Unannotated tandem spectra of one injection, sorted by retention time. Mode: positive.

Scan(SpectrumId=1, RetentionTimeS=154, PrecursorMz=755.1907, mzs=[188.0702, 205.0973, 189.0752, 622.0292, 227.0640, 159.0860, 689.1868, 97.0306, 132.0769, 146.0634, 209.0582, 447.0659, 129.1004, 206.0984, 136.0689, 488.1431, 211.0623, 255.0406], intensities=[1.00, 0.27, 0.14, 0.13, 0.11, 0.10, 0.10, 0.10, 0.09, 0.09, 0.09, 0.09, 0.08, 0.07, 0.07, 0.07, 0.06, 0.06])

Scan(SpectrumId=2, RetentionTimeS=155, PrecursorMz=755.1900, mzs=[188.0699, 205.0968, 189.0738, 97.0292, 622.0242, 485.0953, 623.0259, 146.0582, 227.0659, 98.0360, 113.0366, 183.0639, 282.0570, 356.9995, 144.0742, 442.1104, 118.0688, 206.1010], intensities=[1.00, 0.48, 0.18, 0.16, 0.12, 0.09, 0.09, 0.09, 0.09, 0.08, 0.08, 0.07, 0.06, 0.06, 0.06, 0.06, 0.05, 0.05])

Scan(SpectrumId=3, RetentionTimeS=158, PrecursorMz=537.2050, mzs=[188.0697, 205.0967, 189.0719, 146.0608, 159.0971, 118.0635, 190.0752, 243.0333, 205.1414, 144.0843, 256.1708, 391.2459, 188.1241, 130.1032, 198.0444, 187.1079, 258.0278, 279.0645], intensities=[1.00, 0.26, 0.24, 0.17, 0.08, 0.06, 0.06, 0.05, 0.05, 0.04, 0.04, 0.04, 0.04, 0.03, 0.03, 0.03, 0.03, 0.03])

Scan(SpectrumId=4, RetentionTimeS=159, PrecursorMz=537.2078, mzs=[188.0707, 205.0956, 189.0729, 146.0587, 206.0989, 159.0903, 144.0782, 190.0773, 132.0818, 229.0348, 147.0620, 118.0661, 160.0937, 258.0245, 300.0915, 402.1103, 199.1035], intensities=[1.00, 0.20, 0.16, 0.11, 0.07, 0.05, 0.04, 0.04, 0.03, 0.03, 0.03, 0.03, 0.02, 0.02, 0.02, 0.02, 0.02])

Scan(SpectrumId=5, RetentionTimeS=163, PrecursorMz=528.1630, mzs=[188.0709, 146.0587, 205.0966, 189.0743, 206.0983, 159.0936, 93.0705, 227.0878, 190.0754, 213.0535, 243.0417, 295.0018, 223.0438, 144.0831, 194.0439, 147.0611, 316.9693, 355.1011], intensities=[1.00, 0.22, 0.15, 0.13, 0.07, 0.07, 0.07, 0.07, 0.06, 0.06, 0.05, 0.05, 0.05, 0.05, 0.05, 0.04, 0.04, 0.04])

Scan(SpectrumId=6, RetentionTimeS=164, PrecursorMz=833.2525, mzs=[205.0966, 188.0700, 146.0556, 189.0735, 132.0860, 206.0936, 231.0252, 447.1387, 549.5717, 159.0903, 426.0625, 545.9791, 249.0619, 306.0139, 228.0790, 352.9910, 127.0438, 393.9722], intensities=[1.00, 0.78, 0.18, 0.18, 0.13, 0.12, 0.12, 0.11, 0.10, 0.10, 0.08, 0.08, 0.08, 0.08, 0.08, 0.07, 0.07, 0.07])

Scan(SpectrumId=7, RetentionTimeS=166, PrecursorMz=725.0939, mzs=[622.0314, 104.0707, 188.0702, 623.0247, 189.0739, 86.0614, 431.1545, 319.0577, 330.8784, 471.8946, 415.9652, 333.0883, 540.0900, 87.0460, 106.0730, 330.0254, 382.0347, 624.0294], intensities=[1.00, 0.41, 0.36, 0.24, 0.19, 0.16, 0.15, 0.13, 0.13, 0.12, 0.12, 0.11, 0.11, 0.11, 0.11, 0.10, 0.10, 0.10])

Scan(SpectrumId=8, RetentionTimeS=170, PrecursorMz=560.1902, mzs=[188.0715, 205.0969, 146.0620, 189.0726, 158.0860, 283.0395, 118.0666, 359.9723, 170.0749, 354.0938, 476.0154, 185.0925, 212.1025, 414.9640, 382.9757, 423.1861, 271.0629, 355.1092], intensities=[1.00, 0.33, 0.15, 0.12, 0.11, 0.10, 0.09, 0.09, 0.08, 0.08, 0.08, 0.07, 0.07, 0.07, 0.07, 0.07, 0.07, 0.07])

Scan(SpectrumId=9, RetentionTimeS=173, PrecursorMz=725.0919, mzs=[622.0280, 104.0733, 188.0706, 623.0312, 105.0760, 116.1495, 287.9714, 249.0687, 606.8465, 235.9714, 328.1497, 188.1237, 353.9890, 360.0074, 512.9502, 433.1549, 560.0200, 610.8450], intensities=[1.00, 0.42, 0.33, 0.29, 0.18, 0.16, 0.14, 0.12, 0.12, 0.12, 0.12, 0.12, 0.11, 0.11, 0.10, 0.10, 0.10, 0.10])

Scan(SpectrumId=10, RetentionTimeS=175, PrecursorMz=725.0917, mzs=[622.0264, 104.0738, 87.0459, 623.0369, 86.0610, 438.3306, 216.1175, 106.0698, 621.0845, 482.4836, 329.9891, 604.0186, 200.1006, 330.0481, 507.9368, 363.0058, 295.9621, 515.0959], intensities=[1.00, 0.37, 0.31, 0.24, 0.17, 0.14, 0.14, 0.13, 0.12, 0.11, 0.11, 0.10, 0.10, 0.10, 0.10, 0.10, 0.09, 0.09])

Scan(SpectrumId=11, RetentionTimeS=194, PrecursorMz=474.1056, mzs=[195.0106, 196.0127, 197.0066, 129.1035, 169.0599, 129.8900, 168.0119, 287.9578, 132.0859, 209.1102, 164.0383, 152.1061, 472.2831, 142.0475, 289.0893, 264.0380, 286.1387, 415.9244], intensities=[1.00, 0.18, 0.11, 0.10, 0.06, 0.06, 0.06, 0.05, 0.05, 0.05, 0.05, 0.05, 0.05, 0.05, 0.05, 0.05, 0.05, 0.05])

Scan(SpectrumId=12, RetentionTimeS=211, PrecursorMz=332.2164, mzs=[86.0983, 185.1660, 130.0511, 199.1814, 203.1401, 215.1390, 110.0752, 200.1815, 213.1622, 197.1291, 219.1352, 142.0856, 315.1447, 120.0650, 233.1461, 130.0883, 186.1647, 136.0595], intensities=[1.00, 0.56, 0.26, 0.22, 0.21, 0.19, 0.19, 0.18, 0.18, 0.16, 0.16, 0.15, 0.15, 0.14, 0.14, 0.14, 0.13, 0.11])

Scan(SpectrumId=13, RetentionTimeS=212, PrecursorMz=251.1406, mzs=[163.0399, 135.0447, 145.0289, 117.0342, 164.0425, 89.0403, 107.0500, 136.0477, 146.0318, 118.0364], intensities=[1.00, 0.43, 0.35, 0.24, 0.09, 0.06, 0.04, 0.03, 0.03, 0.03])

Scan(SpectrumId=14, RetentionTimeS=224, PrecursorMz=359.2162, mzs=[110.0718, 129.1017, 237.1358, 155.0941, 166.0627, 84.0819, 111.0751, 93.0470, 220.1080, 191.1199, 84.0454, 181.0613, 112.0857, 209.1371, 164.1198, 226.0804, 101.0742, 95.0578], intensities=[1.00, 0.44, 0.15, 0.12, 0.12, 0.10, 0.08, 0.08, 0.07, 0.07, 0.07, 0.07, 0.07, 0.06, 0.06, 0.06, 0.06, 0.06])

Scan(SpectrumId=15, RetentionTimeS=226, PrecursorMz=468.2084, mzs=[139.0387, 129.1017, 166.0895, 136.0746, 245.0800, 110.0700, 137.0261, 156.0777, 175.1182, 231.1168, 273.0737, 140.0369, 155.0333, 171.0646, 276.1325, 151.0365, 181.0533, 277.1283], intensities=[1.00, 0.54, 0.45, 0.41, 0.40, 0.36, 0.34, 0.33, 0.32, 0.31, 0.30, 0.28, 0.27, 0.26, 0.26, 0.26, 0.26, 0.26])

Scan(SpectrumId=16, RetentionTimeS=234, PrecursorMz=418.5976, mzs=[129.1015, 110.0711, 171.1486, 200.1417, 197.1056, 86.0975, 84.0829, 127.0880, 155.0832, 169.1345, 167.0869, 222.1149, 130.0916, 172.0741, 197.1287, 177.1017, 115.0877, 129.0666], intensities=[1.00, 0.45, 0.42, 0.28, 0.27, 0.26, 0.25, 0.25, 0.24, 0.22, 0.22, 0.21, 0.20, 0.19, 0.18, 0.18, 0.17, 0.17])

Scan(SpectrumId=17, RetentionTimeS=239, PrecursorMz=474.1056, mzs=[195.0107, 129.1015, 185.1648, 196.0139, 110.0738, 149.0046, 213.1600, 187.1083, 86.0981, 276.1045, 373.2850, 150.0568, 171.1118, 158.0923, 121.0119, 260.1967, 345.2194, 472.3428], intensities=[1.00, 0.14, 0.13, 0.12, 0.10, 0.10, 0.07, 0.07, 0.07, 0.06, 0.05, 0.05, 0.05, 0.05, 0.05, 0.05, 0.05, 0.05])

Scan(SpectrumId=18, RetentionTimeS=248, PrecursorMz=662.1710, mzs=[145.0603, 264.0314, 211.0699, 195.0098, 660.1706, 199.0707, 274.1008, 585.1368, 194.0256, 236.0358, 265.0341, 146.0628, 468.1103, 339.0600, 322.0439, 350.1772, 393.0744, 136.0730], intensities=[1.00, 0.31, 0.23, 0.21, 0.19, 0.15, 0.11, 0.11, 0.11, 0.10, 0.08, 0.08, 0.08, 0.07, 0.06, 0.05, 0.05, 0.05])

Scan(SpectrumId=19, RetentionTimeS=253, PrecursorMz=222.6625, mzs=[129.1015, 84.0820, 86.0975, 197.1641, 152.1427, 166.0861, 130.1034, 110.0922, 195.1471, 101.1114, 153.1479, 112.0805, 179.1527, 165.1098, 142.0869, 130.0624, 183.1205, 140.0758], intensities=[1.00, 0.73, 0.16, 0.16, 0.15, 0.10, 0.09, 0.08, 0.07, 0.07, 0.06, 0.05, 0.05, 0.05, 0.05, 0.05, 0.05, 0.04])

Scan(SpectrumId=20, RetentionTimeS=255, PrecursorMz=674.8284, mzs=[177.0544, 323.1586, 136.0753, 178.0574, 324.1603, 354.2127, 261.0858, 278.1113, 169.1326, 463.1486, 371.2379, 129.1003, 163.0401, 117.0342, 175.1203, 250.1161, 233.0914, 145.0289], intensities=[1.00, 0.60, 0.39, 0.13, 0.10, 0.10, 0.10, 0.10, 0.09, 0.08, 0.08, 0.08, 0.08, 0.08, 0.07, 0.07, 0.07, 0.07])

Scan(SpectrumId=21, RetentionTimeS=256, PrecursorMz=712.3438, mzs=[269.1053, 163.0381, 469.2205, 356.1360, 244.1279, 451.2091, 712.3439, 193.1089, 110.0719, 338.1259, 441.2303, 470.2213, 164.0429, 320.1165, 308.1164, 357.1400, 147.0780, 452.2121], intensities=[1.00, 0.91, 0.84, 0.69, 0.67, 0.55, 0.54, 0.48, 0.43, 0.32, 0.25, 0.19, 0.18, 0.17, 0.15, 0.14, 0.14, 0.13])

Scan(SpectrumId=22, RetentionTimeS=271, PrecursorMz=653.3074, mzs=[201.1225, 136.0754, 556.3177, 385.2540, 183.1126, 229.1176, 175.1186, 368.2289, 279.0959, 557.3206, 202.1259, 386.2572, 137.0781, 183.1489, 251.1025, 156.1021, 244.0921, 211.1425], intensities=[1.00, 0.77, 0.35, 0.30, 0.28, 0.23, 0.19, 0.17, 0.15, 0.11, 0.10, 0.08, 0.08, 0.08, 0.07, 0.07, 0.07, 0.07])

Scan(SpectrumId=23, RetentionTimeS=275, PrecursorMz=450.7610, mzs=[243.0650, 215.0702, 271.0600, 149.0233, 183.1127, 244.0669, 182.1282, 187.0715, 129.1016, 200.1389, 301.1132, 120.0809, 272.0639, 130.0856, 216.0734, 138.0917, 153.0174, 147.1114], intensities=[1.00, 0.41, 0.41, 0.21, 0.21, 0.14, 0.12, 0.11, 0.10, 0.10, 0.09, 0.08, 0.07, 0.05, 0.05, 0.05, 0.05, 0.05])

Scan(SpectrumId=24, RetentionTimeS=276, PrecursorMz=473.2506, mzs=[129.1031, 136.0754, 187.1445, 222.1116, 311.0524, 86.0965, 337.0514, 183.1505, 345.0262, 141.0631, 185.0428, 148.0594, 157.0984, 130.0896, 185.1669, 225.1689, 226.1561, 209.0913], intensities=[1.00, 0.95, 0.82, 0.78, 0.74, 0.72, 0.58, 0.56, 0.54, 0.52, 0.51, 0.50, 0.47, 0.44, 0.37, 0.37, 0.37, 0.37])

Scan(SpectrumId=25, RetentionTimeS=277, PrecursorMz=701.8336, mzs=[289.0695, 227.1015, 199.1071, 243.0639, 136.0750, 129.1020, 701.8293, 153.0181, 271.0570, 326.1668, 149.0207, 244.1631, 374.2437, 290.0752, 215.0699, 368.2249, 374.7454, 556.3183], intensities=[1.00, 0.98, 0.64, 0.61, 0.40, 0.39, 0.35, 0.34, 0.30, 0.30, 0.29, 0.26, 0.25, 0.24, 0.20, 0.18, 0.18, 0.18])

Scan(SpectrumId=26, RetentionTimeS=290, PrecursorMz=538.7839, mzs=[129.1022, 136.0753, 169.1330, 237.1222, 84.0821, 199.1061, 227.1025, 450.2795, 216.1340, 197.1279, 313.1499, 293.1122, 102.0561, 331.1626, 268.1761, 322.1844, 487.3333, 175.1184], intensities=[1.00, 0.74, 0.39, 0.33, 0.33, 0.32, 0.30, 0.28, 0.23, 0.16, 0.15, 0.14, 0.14, 0.14, 0.13, 0.13, 0.13, 0.13])

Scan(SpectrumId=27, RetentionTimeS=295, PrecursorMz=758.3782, mzs=[227.1027, 758.3769, 326.1715, 199.1071, 340.1850, 211.1448, 183.1476, 702.3365, 701.8354, 556.3206, 439.2562, 175.1199, 385.2565, 368.2269, 411.2614, 136.0756, 671.3464, 271.0602], intensities=[1.00, 0.75, 0.42, 0.38, 0.37, 0.36, 0.31, 0.28, 0.26, 0.26, 0.22, 0.20, 0.17, 0.17, 0.13, 0.12, 0.12, 0.11])

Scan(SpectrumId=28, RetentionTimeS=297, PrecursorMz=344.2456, mzs=[185.1599, 86.0958, 231.1639, 213.1531, 132.0978, 186.1633, 163.0351, 157.1635, 100.0733, 232.1703, 87.1007, 244.1307, 135.0384, 222.1088], intensities=[1.00, 0.58, 0.18, 0.09, 0.09, 0.08, 0.03, 0.03, 0.03, 0.03, 0.03, 0.02, 0.02, 0.02])

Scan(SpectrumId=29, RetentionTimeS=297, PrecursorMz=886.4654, mzs=[271.0533, 725.1890, 433.1012, 272.0566, 886.4654, 726.1917, 668.3430, 781.4247, 500.2928, 282.1726, 434.1055, 555.2612, 173.1237, 169.0929], intensities=[1.00, 0.14, 0.13, 0.12, 0.07, 0.06, 0.05, 0.05, 0.04, 0.04, 0.03, 0.02, 0.02, 0.02])

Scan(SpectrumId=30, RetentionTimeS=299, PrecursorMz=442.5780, mzs=[271.0547, 147.0411, 129.0998, 136.0726, 272.0577, 120.0783, 119.0469, 84.0795, 292.1608, 233.1602, 86.0951, 185.1645, 212.0981, 237.1183, 91.0548, 299.1270, 116.0678, 293.0958], intensities=[1.00, 0.29, 0.20, 0.18, 0.14, 0.12, 0.08, 0.06, 0.05, 0.04, 0.04, 0.04, 0.03, 0.03, 0.03, 0.03, 0.03, 0.03])

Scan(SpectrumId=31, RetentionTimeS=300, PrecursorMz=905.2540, mzs=[147.0408, 271.0537, 293.0959, 289.0638, 272.0560, 433.1046, 121.0277, 725.1954, 887.2429, 148.0463, 903.4668, 287.0488, 294.0967, 415.0979, 902.9468, 290.0681, 129.1007, 726.1982], intensities=[1.00, 0.82, 0.34, 0.27, 0.14, 0.14, 0.13, 0.13, 0.09, 0.09, 0.08, 0.08, 0.07, 0.06, 0.05, 0.05, 0.05, 0.05])

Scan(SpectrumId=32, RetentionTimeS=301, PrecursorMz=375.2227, mzs=[129.0994, 136.0727, 146.0563, 186.1188, 141.0985, 84.0806, 127.0840, 273.1171, 292.1589, 152.0673, 86.0953, 169.0926, 270.1738, 147.0400, 224.1705, 197.1587, 373.2720, 99.0900], intensities=[1.00, 0.52, 0.28, 0.22, 0.21, 0.20, 0.19, 0.17, 0.15, 0.14, 0.12, 0.12, 0.11, 0.11, 0.10, 0.09, 0.08, 0.08])

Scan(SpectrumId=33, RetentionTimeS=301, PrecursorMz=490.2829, mzs=[226.1493, 129.0996, 328.2137, 183.1445, 197.1225, 169.1290, 189.0816, 126.0520, 147.0403, 171.0716, 211.1387, 296.1167, 271.0521, 199.0666, 254.1425, 456.3070, 353.2081, 159.0872], intensities=[1.00, 0.81, 0.75, 0.74, 0.65, 0.65, 0.32, 0.29, 0.24, 0.24, 0.23, 0.22, 0.21, 0.20, 0.17, 0.15, 0.15, 0.14])

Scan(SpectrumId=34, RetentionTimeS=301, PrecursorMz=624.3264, mzs=[622.0146, 539.9917, 136.0722, 477.9780, 558.0047, 475.9802, 455.9772, 271.0533, 331.9456, 393.9596, 249.1528, 399.2075, 189.1182, 413.9650, 540.9932, 415.9643], intensities=[1.00, 0.16, 0.09, 0.05, 0.05, 0.04, 0.03, 0.03, 0.03, 0.03, 0.03, 0.03, 0.03, 0.03, 0.02, 0.02])

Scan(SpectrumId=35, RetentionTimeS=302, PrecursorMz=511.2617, mzs=[129.0987, 120.0763, 147.0717, 136.0726, 358.1626, 341.1383, 130.0462, 326.1624, 201.1175, 271.0572, 455.2098, 86.0938, 84.0796, 195.1086, 205.0921, 183.1430, 276.1615, 243.1360], intensities=[1.00, 0.51, 0.46, 0.43, 0.41, 0.37, 0.36, 0.33, 0.33, 0.30, 0.28, 0.28, 0.26, 0.23, 0.23, 0.22, 0.21, 0.21])

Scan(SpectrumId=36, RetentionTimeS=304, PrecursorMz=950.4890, mzs=[950.4874, 301.0645, 470.2155, 271.0553, 452.2057, 268.1238, 286.1345, 583.2960, 369.1703, 917.2552, 215.0990, 387.1796, 755.2015, 197.0884, 177.0498, 471.2202, 584.2988, 433.1024], intensities=[1.00, 0.52, 0.43, 0.41, 0.32, 0.26, 0.24, 0.24, 0.23, 0.22, 0.21, 0.18, 0.14, 0.14, 0.12, 0.12, 0.11, 0.10])

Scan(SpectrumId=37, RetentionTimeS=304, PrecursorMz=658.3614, mzs=[129.0989, 171.1445, 136.0740, 271.0560, 172.0688, 169.1358, 199.1405, 330.1379, 500.3472, 173.1264, 159.0737, 213.1542, 175.1144, 656.2459, 200.1371, 120.0787, 271.0989, 171.1118], intensities=[1.00, 0.74, 0.63, 0.55, 0.44, 0.43, 0.36, 0.36, 0.36, 0.35, 0.35, 0.35, 0.34, 0.33, 0.33, 0.33, 0.32, 0.32])

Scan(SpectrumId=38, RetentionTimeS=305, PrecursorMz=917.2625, mzs=[271.0574, 301.0673, 755.2096, 272.0598, 433.1078, 917.2615, 756.2132, 302.0698, 434.1111, 463.1181, 273.0621], intensities=[1.00, 0.21, 0.16, 0.14, 0.11, 0.08, 0.06, 0.03, 0.03, 0.03, 0.02])

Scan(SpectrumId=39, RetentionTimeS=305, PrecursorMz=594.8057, mzs=[120.0796, 129.1010, 486.2500, 539.2475, 594.8063, 136.0742, 351.0808, 271.0560, 183.1478, 425.2060, 226.1170, 486.7499, 201.1218, 262.1508, 155.0799, 522.2247, 542.7981, 376.1899], intensities=[1.00, 0.90, 0.90, 0.89, 0.57, 0.50, 0.43, 0.40, 0.36, 0.36, 0.35, 0.33, 0.31, 0.28, 0.27, 0.26, 0.26, 0.25])

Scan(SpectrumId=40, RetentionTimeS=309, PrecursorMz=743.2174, mzs=[271.0594, 147.0440, 121.0277, 129.1009, 293.1026, 289.0700, 211.1409, 159.0922, 177.0538, 228.1330, 120.0789, 342.1770, 272.0619, 275.0849, 213.1597, 136.0753, 173.1306, 524.3216], intensities=[1.00, 0.81, 0.51, 0.49, 0.46, 0.41, 0.25, 0.19, 0.19, 0.19, 0.17, 0.17, 0.16, 0.15, 0.14, 0.13, 0.13, 0.12])

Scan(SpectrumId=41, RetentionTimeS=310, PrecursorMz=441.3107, mzs=[185.1665, 213.1610, 116.0721, 229.1558, 86.0986, 186.1687, 214.1641, 230.1593, 326.2463], intensities=[1.00, 0.56, 0.34, 0.23, 0.15, 0.11, 0.05, 0.03, 0.02])

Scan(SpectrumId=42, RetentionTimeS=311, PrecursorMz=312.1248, mzs=[145.0298, 177.0563, 117.0364, 149.0587, 178.0623, 134.0383, 203.8069, 115.0411, 121.0703, 118.0366, 143.0483, 150.0498, 187.1165, 121.0265, 260.0719, 144.9475, 122.0458, 145.0639], intensities=[1.00, 0.91, 0.31, 0.28, 0.22, 0.15, 0.11, 0.10, 0.10, 0.10, 0.08, 0.08, 0.08, 0.08, 0.08, 0.07, 0.07, 0.07])

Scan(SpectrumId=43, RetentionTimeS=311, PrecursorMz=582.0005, mzs=[129.1037, 570.3281, 185.1660, 201.1247, 147.0779, 130.0511, 326.1732, 120.0820, 358.1742, 207.1138, 84.0829, 276.1723, 86.0989, 341.1474, 183.1508, 229.1198, 571.3310, 491.2642], intensities=[1.00, 0.37, 0.34, 0.32, 0.25, 0.24, 0.22, 0.20, 0.20, 0.19, 0.16, 0.16, 0.13, 0.13, 0.12, 0.12, 0.12, 0.11])

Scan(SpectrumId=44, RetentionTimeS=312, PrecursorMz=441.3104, mzs=[185.1661, 213.1609, 116.0719, 229.1564, 86.0988, 186.1686, 214.1630, 326.2426, 230.1585, 117.0754, 269.1260, 129.1025, 136.0755], intensities=[1.00, 0.58, 0.38, 0.26, 0.20, 0.12, 0.06, 0.03, 0.03, 0.03, 0.03, 0.03, 0.02])

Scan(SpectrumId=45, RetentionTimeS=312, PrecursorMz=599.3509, mzs=[187.1084, 173.1293, 129.1033, 287.0999, 201.1242, 372.1909, 412.2931, 174.1326, 188.1130, 128.1072, 136.0769, 585.3010, 400.1864, 356.1240, 487.2234, 469.2060, 120.0821, 84.0846], intensities=[1.00, 0.50, 0.20, 0.13, 0.12, 0.08, 0.08, 0.08, 0.07, 0.07, 0.07, 0.06, 0.06, 0.06, 0.06, 0.05, 0.05, 0.05])

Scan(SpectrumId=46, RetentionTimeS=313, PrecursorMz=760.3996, mzs=[201.1218, 136.0750, 760.3984, 229.1163, 183.1111, 754.3956, 754.0587, 279.0979, 211.1067, 754.7282, 202.1260, 755.0635, 156.1016, 147.1122, 129.1012, 137.0785, 244.0916, 679.4154], intensities=[1.00, 0.69, 0.27, 0.24, 0.22, 0.16, 0.11, 0.10, 0.10, 0.10, 0.08, 0.08, 0.08, 0.08, 0.07, 0.07, 0.07, 0.06])

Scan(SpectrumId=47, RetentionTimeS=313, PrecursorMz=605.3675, mzs=[183.1485, 129.1020, 211.1440, 503.2943, 271.1397, 227.1752, 470.3021, 157.0958, 199.1799, 325.1844, 340.1937, 234.1214, 266.1493, 324.2248, 453.2818, 136.0756, 260.1584, 262.1156], intensities=[1.00, 0.78, 0.66, 0.36, 0.36, 0.31, 0.30, 0.29, 0.28, 0.25, 0.22, 0.21, 0.20, 0.20, 0.19, 0.18, 0.18, 0.18])

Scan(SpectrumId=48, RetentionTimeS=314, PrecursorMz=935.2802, mzs=[177.0547, 271.0587, 323.1113, 289.0670, 305.0987, 287.0541, 121.0279, 290.0695, 147.0434, 392.1802, 178.0563, 433.1105, 129.1019, 933.4954, 136.0716, 293.1053, 201.1225, 779.8884], intensities=[1.00, 0.64, 0.61, 0.48, 0.38, 0.26, 0.24, 0.21, 0.21, 0.18, 0.17, 0.15, 0.14, 0.14, 0.13, 0.13, 0.13, 0.13])

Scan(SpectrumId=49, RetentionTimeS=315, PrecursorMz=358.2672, mzs=[199.1788, 86.0973, 245.1841, 227.1732, 132.1000, 200.1816, 87.1019, 246.1838, 110.0720, 228.1743, 201.1829, 120.0785, 199.2235, 84.0849, 93.0527, 229.1758, 181.1685, 133.1097], intensities=[1.00, 0.70, 0.38, 0.16, 0.11, 0.09, 0.06, 0.06, 0.03, 0.03, 0.03, 0.02, 0.02, 0.02, 0.02, 0.02, 0.02, 0.02])

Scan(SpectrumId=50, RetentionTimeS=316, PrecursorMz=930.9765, mzs=[930.9756, 616.3219, 299.1277, 245.1255, 120.0806, 212.0996, 398.1993, 346.1698, 219.1296, 617.3208, 281.1186, 821.9178, 271.0567, 822.4199, 187.1068, 217.1285, 380.1862, 129.0999], intensities=[1.00, 0.37, 0.25, 0.18, 0.18, 0.18, 0.17, 0.17, 0.16, 0.14, 0.12, 0.12, 0.12, 0.12, 0.11, 0.11, 0.11, 0.11])

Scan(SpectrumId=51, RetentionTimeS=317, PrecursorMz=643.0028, mzs=[472.2803, 169.1301, 159.0739, 473.2831, 129.0994, 187.0678, 197.1238, 254.1568, 242.1093, 120.0794, 136.0717, 425.2320, 474.2802, 339.2466, 237.1313, 288.1111, 547.3007, 226.1505], intensities=[1.00, 0.40, 0.36, 0.31, 0.29, 0.29, 0.22, 0.18, 0.15, 0.14, 0.13, 0.11, 0.10, 0.09, 0.09, 0.09, 0.09, 0.08])

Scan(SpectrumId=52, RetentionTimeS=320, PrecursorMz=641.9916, mzs=[129.1005, 140.0689, 186.0850, 185.0897, 159.0889, 195.0740, 203.1004, 147.1106, 198.0835, 276.1652, 187.1425, 428.1746, 120.0787, 410.1625, 213.0834, 86.0959, 136.0754, 185.1252], intensities=[1.00, 0.55, 0.51, 0.45, 0.44, 0.43, 0.37, 0.30, 0.29, 0.27, 0.25, 0.24, 0.24, 0.24, 0.23, 0.23, 0.22, 0.21])

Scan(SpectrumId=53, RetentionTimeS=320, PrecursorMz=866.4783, mzs=[866.4778, 864.4370, 864.9441, 863.9355, 733.3541, 293.0996, 226.1489, 120.0791, 855.4373, 343.1566, 168.1205, 204.0854, 126.0552, 288.1272, 343.1819, 271.0586, 244.1266, 785.3820], intensities=[1.00, 0.10, 0.08, 0.07, 0.03, 0.03, 0.03, 0.03, 0.03, 0.03, 0.02, 0.02, 0.02, 0.02, 0.02, 0.02, 0.02, 0.02])

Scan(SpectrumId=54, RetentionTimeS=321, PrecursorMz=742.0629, mzs=[472.2832, 473.2862, 300.1157, 742.0612, 425.2364, 169.1327, 197.1265, 129.1006, 371.1514, 183.1475, 254.1586, 157.0958, 454.1887, 704.0338, 472.1994, 185.0916, 211.1419, 704.3666], intensities=[1.00, 0.26, 0.14, 0.12, 0.10, 0.09, 0.09, 0.08, 0.08, 0.08, 0.07, 0.07, 0.07, 0.07, 0.07, 0.06, 0.06, 0.05])

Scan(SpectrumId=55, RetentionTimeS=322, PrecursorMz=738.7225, mzs=[472.2831, 473.2868, 300.1138, 129.1021, 197.1268, 472.2000, 425.2365, 454.1885, 254.1582, 169.1324, 183.1476, 704.3651, 211.1417, 157.0954, 371.1519, 738.7159, 704.0316, 274.1023], intensities=[1.00, 0.22, 0.20, 0.14, 0.13, 0.13, 0.13, 0.12, 0.11, 0.11, 0.10, 0.09, 0.09, 0.08, 0.08, 0.08, 0.07, 0.07])

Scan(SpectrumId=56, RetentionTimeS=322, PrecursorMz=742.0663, mzs=[472.2856, 473.2870, 742.0640, 425.2364, 300.1179, 183.1483, 197.1273, 254.1576, 173.0907, 211.1416, 129.1008, 472.2006, 169.1334, 244.1270, 371.1543, 157.0964, 454.1910, 185.0916], intensities=[1.00, 0.28, 0.19, 0.14, 0.14, 0.14, 0.11, 0.11, 0.11, 0.10, 0.10, 0.10, 0.10, 0.09, 0.09, 0.09, 0.08, 0.08])

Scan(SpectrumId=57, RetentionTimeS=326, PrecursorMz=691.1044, mzs=[129.1004, 136.0748, 216.0943, 244.0884, 199.0700, 499.7616, 310.1721, 201.1179, 500.2605, 276.1653, 110.0693, 157.0577, 185.1615, 147.1107, 230.0709, 155.0818, 572.2790, 171.1082], intensities=[1.00, 0.66, 0.50, 0.46, 0.35, 0.34, 0.33, 0.32, 0.30, 0.29, 0.26, 0.26, 0.26, 0.25, 0.23, 0.23, 0.22, 0.22])

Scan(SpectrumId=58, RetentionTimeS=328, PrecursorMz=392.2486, mzs=[120.0795, 233.1615, 279.1641, 121.0837, 86.0982, 103.0530, 199.1783, 261.1527, 149.0193, 108.9977, 119.0463, 280.1719, 132.1006, 234.1626, 95.0868, 236.0731, 305.1594, 297.0173], intensities=[1.00, 0.18, 0.17, 0.12, 0.08, 0.08, 0.05, 0.05, 0.04, 0.04, 0.04, 0.03, 0.03, 0.03, 0.03, 0.03, 0.03, 0.03])

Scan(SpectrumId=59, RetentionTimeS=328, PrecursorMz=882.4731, mzs=[882.4741, 879.4442, 878.4418, 880.4543, 271.0563, 136.0719, 263.1367, 147.0447, 133.0555, 429.2871, 279.0956, 129.0997, 867.4548, 157.0969, 284.1575, 173.1252, 174.0822, 426.2409], intensities=[1.00, 0.32, 0.25, 0.20, 0.19, 0.10, 0.10, 0.08, 0.07, 0.06, 0.06, 0.06, 0.06, 0.06, 0.06, 0.06, 0.06, 0.05])

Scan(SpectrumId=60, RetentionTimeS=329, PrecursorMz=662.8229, mzs=[263.1375, 173.1277, 264.1407, 201.1219, 230.0759, 129.1023, 359.1176, 120.0797, 602.2413, 240.1322, 430.1891, 174.1297, 263.0999, 504.2759, 235.1056, 84.0809, 315.1677, 373.1682], intensities=[1.00, 0.43, 0.17, 0.10, 0.09, 0.08, 0.06, 0.06, 0.05, 0.05, 0.04, 0.04, 0.04, 0.04, 0.03, 0.03, 0.03, 0.03])

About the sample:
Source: Solanum tuberosum
Mass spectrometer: maXis Impact
Sample: treatment: Baked; strain: All Red; flesh color: Red; method: C18 reversed-phase, positive polarity, maXis Impact; material: potato tuber
Study: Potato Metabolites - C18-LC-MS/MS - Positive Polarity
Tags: Potato metabolites
